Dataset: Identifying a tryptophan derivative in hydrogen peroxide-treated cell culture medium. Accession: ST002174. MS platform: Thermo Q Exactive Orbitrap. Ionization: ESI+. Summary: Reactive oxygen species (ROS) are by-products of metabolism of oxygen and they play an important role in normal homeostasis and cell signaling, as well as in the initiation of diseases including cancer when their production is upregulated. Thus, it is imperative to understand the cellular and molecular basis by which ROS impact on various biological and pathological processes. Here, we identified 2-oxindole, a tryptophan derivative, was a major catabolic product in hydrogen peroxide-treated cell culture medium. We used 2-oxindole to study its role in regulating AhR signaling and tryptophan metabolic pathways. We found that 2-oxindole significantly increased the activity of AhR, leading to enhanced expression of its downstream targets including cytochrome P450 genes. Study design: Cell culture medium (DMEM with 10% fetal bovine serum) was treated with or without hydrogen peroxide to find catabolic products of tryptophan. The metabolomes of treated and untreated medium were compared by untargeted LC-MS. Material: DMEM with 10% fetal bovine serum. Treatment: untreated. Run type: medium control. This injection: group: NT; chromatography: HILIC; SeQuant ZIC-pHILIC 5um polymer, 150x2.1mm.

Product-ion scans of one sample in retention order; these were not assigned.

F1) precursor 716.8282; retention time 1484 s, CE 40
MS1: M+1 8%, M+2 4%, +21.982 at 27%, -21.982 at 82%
| MZ | abundance [%] |
| ---: | ---: |
| 486.8378 | 100 |
| 128.9536 | 97 |
| 499.8283 | 63 |
| 530.8307 | 35 |
| 446.8465 | 24 |
| 62.9826 | 8 |
| 628.3375 | 8 |
| 709.9839 | 6 |
| 157.0776 | 5 |
| 327.8378 | 5 |
| 333.7994 | 5 |
| 278.0684 | 5 |
| 366.8604 | 5 |
| 186.9341 | 5 |

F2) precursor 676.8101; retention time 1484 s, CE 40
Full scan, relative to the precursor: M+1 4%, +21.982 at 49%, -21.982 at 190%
| MZ | abundance [%] |
| ---: | ---: |
| 552.8089 | 100 |
| 128.9534 | 67 |
| 279.2591 | 8 |
| 186.9401 | 7 |
| 234.1744 | 7 |
| 62.9824 | 7 |
| 110.0936 | 6 |
| 584.4257 | 6 |
| 628.3482 | 6 |

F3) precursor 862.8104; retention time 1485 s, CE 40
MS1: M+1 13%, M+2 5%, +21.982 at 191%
| MZ | abundance [%] |
| ---: | ---: |
| 552.8104 | 100 |
| 128.9532 | 74 |
| 614.8073 | 25 |
| 798.0606 | 20 |
| 128.9631 | 19 |
| 407.0340 | 18 |
| 110.0533 | 18 |
| 489.5821 | 17 |
| 308.2416 | 17 |
| 139.9820 | 16 |
| 195.8891 | 16 |

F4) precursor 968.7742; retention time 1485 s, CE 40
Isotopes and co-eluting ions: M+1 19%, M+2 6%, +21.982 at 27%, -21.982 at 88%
| MZ | abundance [%] |
| ---: | ---: |
| 128.9537 | 100 |
| 658.7719 | 95 |
| 720.7704 | 42 |
| 279.2388 | 11 |
| 279.2692 | 11 |
| 499.4289 | 10 |
| 904.8732 | 10 |
| 636.5400 | 10 |
| 62.9824 | 9 |
| 54.9422 | 8 |

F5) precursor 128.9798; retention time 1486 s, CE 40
| MZ | abundance [%] |
| ---: | ---: |
| 62.9824 | 100 |
| 61.9746 | 12 |

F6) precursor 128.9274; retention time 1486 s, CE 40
| MZ | abundance [%] |
| ---: | ---: |
| 62.9824 | 100 |
| 61.9746 | 11 |

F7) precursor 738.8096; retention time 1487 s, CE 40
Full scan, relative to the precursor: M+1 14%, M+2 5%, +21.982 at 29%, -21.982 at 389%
| MZ | abundance [%] |
| ---: | ---: |
| 552.8088 | 100 |
| 128.9537 | 41 |
| 710.3168 | 23 |
| 382.7829 | 20 |
| 609.6229 | 19 |
| 359.8246 | 19 |
| 307.3607 | 16 |
| 83.9730 | 16 |

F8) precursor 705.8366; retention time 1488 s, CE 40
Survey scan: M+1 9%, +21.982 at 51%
| MZ | abundance [%] |
| ---: | ---: |
| 466.8458 | 100 |
| 128.9535 | 53 |
| 353.4376 | 41 |
| 226.1976 | 41 |
| 637.4403 | 39 |
| 133.8475 | 36 |
| 279.2399 | 34 |
| 186.9475 | 34 |

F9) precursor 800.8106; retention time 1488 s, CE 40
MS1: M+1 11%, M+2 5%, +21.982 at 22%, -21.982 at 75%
| MZ | abundance [%] |
| ---: | ---: |
| 552.8096 | 100 |
| 128.9536 | 59 |
| 628.3027 | 9 |
| 157.0831 | 7 |
| 704.1854 | 6 |
| 404.3287 | 6 |
| 482.3592 | 6 |
| 217.9887 | 5 |
| 367.0717 | 5 |

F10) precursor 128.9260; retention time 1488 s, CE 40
| MZ | abundance [%] |
| ---: | ---: |
| 62.9824 | 100 |
| 61.9745 | 10 |
| 89.7243 | 6 |
| 57.3803 | 6 |
| 64.3606 | 5 |

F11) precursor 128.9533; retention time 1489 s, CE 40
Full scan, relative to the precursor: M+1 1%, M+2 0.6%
| MZ | abundance [%] |
| ---: | ---: |
| 128.9536 | 100 |
| 62.9824 | 30 |
| 61.9746 | 5 |
| 62.6570 | 3 |
| 85.3888 | 3 |

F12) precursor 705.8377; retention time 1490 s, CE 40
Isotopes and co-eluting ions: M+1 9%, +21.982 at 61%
| MZ | abundance [%] |
| ---: | ---: |
| 215.0802 | 100 |
| 466.8394 | 24 |
| 628.3367 | 10 |
| 225.0659 | 9 |
| 298.2701 | 9 |
| 208.8358 | 8 |
| 235.9596 | 8 |

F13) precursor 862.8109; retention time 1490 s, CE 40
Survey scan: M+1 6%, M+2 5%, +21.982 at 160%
| MZ | abundance [%] |
| ---: | ---: |
| 552.8090 | 100 |
| 128.9538 | 53 |
| 614.8035 | 30 |
| 711.0154 | 26 |
| 628.3251 | 23 |
| 247.7837 | 18 |
| 192.8411 | 16 |
| 98.9689 | 15 |
| 95.1173 | 15 |

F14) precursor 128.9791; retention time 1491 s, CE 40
| MZ | abundance [%] |
| ---: | ---: |
| 62.9824 | 100 |
| 61.9746 | 12 |
| 52.3755 | 4 |

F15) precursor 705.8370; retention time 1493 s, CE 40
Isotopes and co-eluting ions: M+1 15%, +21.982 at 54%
| MZ | abundance [%] |
| ---: | ---: |
| 466.8424 | 100 |
| 421.1946 | 67 |
| 408.4081 | 60 |
| 128.9538 | 60 |
| 186.9435 | 59 |
| 133.8475 | 53 |
| 334.8835 | 51 |
| 196.9415 | 47 |
| 226.1990 | 47 |

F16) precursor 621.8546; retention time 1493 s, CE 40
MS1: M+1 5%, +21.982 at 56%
| MZ | abundance [%] |
| ---: | ---: |
| 435.8494 | 100 |
| 226.1959 | 91 |
| 157.0724 | 72 |
| 128.9537 | 67 |
| 279.2610 | 66 |
| 86.8926 | 65 |
| 283.8763 | 60 |
| 143.0193 | 57 |

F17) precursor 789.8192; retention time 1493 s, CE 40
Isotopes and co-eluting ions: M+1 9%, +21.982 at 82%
| MZ | abundance [%] |
| ---: | ---: |
| 628.3387 | 100 |
| 353.4390 | 98 |
| 186.9383 | 87 |
| 257.1481 | 75 |
| 128.9530 | 68 |
| 287.3527 | 64 |

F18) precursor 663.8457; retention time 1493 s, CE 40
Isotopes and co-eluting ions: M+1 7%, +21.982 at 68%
| MZ | abundance [%] |
| ---: | ---: |
| 446.8445 | 100 |
| 279.2618 | 57 |
| 101.9911 | 49 |
| 186.9436 | 47 |
| 280.8384 | 46 |
| 226.2030 | 46 |
| 628.3087 | 45 |
| 547.4914 | 44 |
| 602.9693 | 42 |
| 251.2272 | 40 |
| 265.0240 | 39 |

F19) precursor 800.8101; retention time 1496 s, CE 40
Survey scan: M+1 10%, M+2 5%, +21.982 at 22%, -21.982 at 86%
| MZ | abundance [%] |
| ---: | ---: |
| 552.8112 | 100 |
| 128.9537 | 52 |
| 710.1422 | 14 |
| 176.1337 | 12 |
| 628.3187 | 12 |
| 133.8401 | 12 |
| 741.6708 | 12 |
| 186.1486 | 11 |
| 56.9892 | 10 |
| 91.0479 | 10 |

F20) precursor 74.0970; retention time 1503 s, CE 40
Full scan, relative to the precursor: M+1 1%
| MZ | abundance [%] |
| ---: | ---: |
| 74.0970 | 100 |
| 56.5501 | 3 |
| 52.4570 | 3 |

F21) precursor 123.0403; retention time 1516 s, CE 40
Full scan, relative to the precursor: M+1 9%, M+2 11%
| MZ | abundance [%] |
| ---: | ---: |
| 118.0350 | 100 |
| 100.0248 | 96 |
| 70.0465 | 22 |
| 80.0501 | 20 |
| 71.0303 | 17 |

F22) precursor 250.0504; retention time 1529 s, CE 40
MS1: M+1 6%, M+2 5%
| MZ | abundance [%] |
| ---: | ---: |
| 218.3370 | 100 |
| 250.0503 | 62 |
| 160.9671 | 34 |
| 51.3065 | 20 |
| 186.9385 | 19 |
| 75.5253 | 19 |
| 88.3578 | 17 |
| 78.2656 | 16 |

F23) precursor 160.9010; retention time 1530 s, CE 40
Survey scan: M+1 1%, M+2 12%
| MZ | abundance [%] |
| ---: | ---: |
| 160.9012 | 100 |
| 61.6473 | 40 |
| 103.4650 | 37 |
| 66.5129 | 37 |
| 75.3681 | 35 |
| 134.5210 | 35 |
| 92.2888 | 33 |
| 133.8388 | 33 |
| 78.2648 | 33 |
| 55.2055 | 31 |

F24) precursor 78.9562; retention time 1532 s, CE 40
| MZ | abundance [%] |
| ---: | ---: |
| 63.9983 | 100 |
| 78.9561 | 94 |
| 52.8728 | 61 |

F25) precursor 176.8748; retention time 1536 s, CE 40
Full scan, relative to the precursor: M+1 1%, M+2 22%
| MZ | abundance [%] |
| ---: | ---: |
| 176.8751 | 100 |

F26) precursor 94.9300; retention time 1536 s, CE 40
| MZ | abundance [%] |
| ---: | ---: |
| 94.9301 | 100 |
| 52.6719 | 6 |
| 59.5003 | 5 |
| 69.8138 | 4 |

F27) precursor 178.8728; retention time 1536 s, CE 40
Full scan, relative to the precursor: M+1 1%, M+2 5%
| MZ | abundance [%] |
| ---: | ---: |
| 178.8734 | 100 |
| 152.3535 | 18 |
| 115.4019 | 16 |
| 85.3643 | 14 |
| 59.2454 | 14 |
| 70.7216 | 13 |
| 115.3631 | 13 |
| 65.5816 | 11 |

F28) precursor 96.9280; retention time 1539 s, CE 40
| MZ | abundance [%] |
| ---: | ---: |
| 96.9280 | 100 |
| 67.5063 | 13 |

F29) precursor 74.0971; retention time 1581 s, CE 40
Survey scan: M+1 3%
| MZ | abundance [%] |
| ---: | ---: |
| 74.0970 | 100 |
| 66.4052 | 2 |

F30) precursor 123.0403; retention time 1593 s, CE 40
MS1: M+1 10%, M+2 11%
| MZ | abundance [%] |
| ---: | ---: |
| 118.0347 | 100 |
| 100.0248 | 82 |
| 115.4058 | 13 |
| 106.6227 | 10 |
| 105.1765 | 10 |

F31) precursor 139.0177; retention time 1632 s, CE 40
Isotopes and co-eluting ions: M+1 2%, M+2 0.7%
| MZ | abundance [%] |
| ---: | ---: |
| 56.9656 | 100 |
| 53.8817 | 80 |
| 118.4756 | 74 |
| 118.6117 | 71 |

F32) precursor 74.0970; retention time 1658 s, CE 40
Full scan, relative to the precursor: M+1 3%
| MZ | abundance [%] |
| ---: | ---: |
| 74.0970 | 100 |
| 73.3416 | 3 |

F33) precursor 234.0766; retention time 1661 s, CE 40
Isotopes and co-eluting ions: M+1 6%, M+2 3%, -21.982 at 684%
| MZ | abundance [%] |
| ---: | ---: |
| 234.0761 | 100 |
| 144.9925 | 85 |
| 112.0738 | 43 |
| 133.8342 | 39 |
| 186.9256 | 34 |
| 143.9925 | 33 |

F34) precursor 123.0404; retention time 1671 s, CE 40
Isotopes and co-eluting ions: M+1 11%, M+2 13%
| MZ | abundance [%] |
| ---: | ---: |
| 118.0352 | 100 |
| 100.0247 | 75 |
| 75.4651 | 11 |
| 50.7718 | 10 |
| 70.4031 | 9 |
| 61.5307 | 9 |

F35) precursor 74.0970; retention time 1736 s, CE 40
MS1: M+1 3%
| MZ | abundance [%] |
| ---: | ---: |
| 74.0970 | 100 |
| 53.4804 | 2 |
| 68.0638 | 2 |

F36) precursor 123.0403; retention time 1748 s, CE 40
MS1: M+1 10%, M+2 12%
| MZ | abundance [%] |
| ---: | ---: |
| 100.0246 | 100 |
| 118.0352 | 92 |
| 66.9553 | 9 |

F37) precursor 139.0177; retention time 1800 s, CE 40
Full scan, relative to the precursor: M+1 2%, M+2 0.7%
| MZ | abundance [%] |
| ---: | ---: |
| 133.5861 | 100 |
| 56.5681 | 90 |
| 50.4699 | 88 |
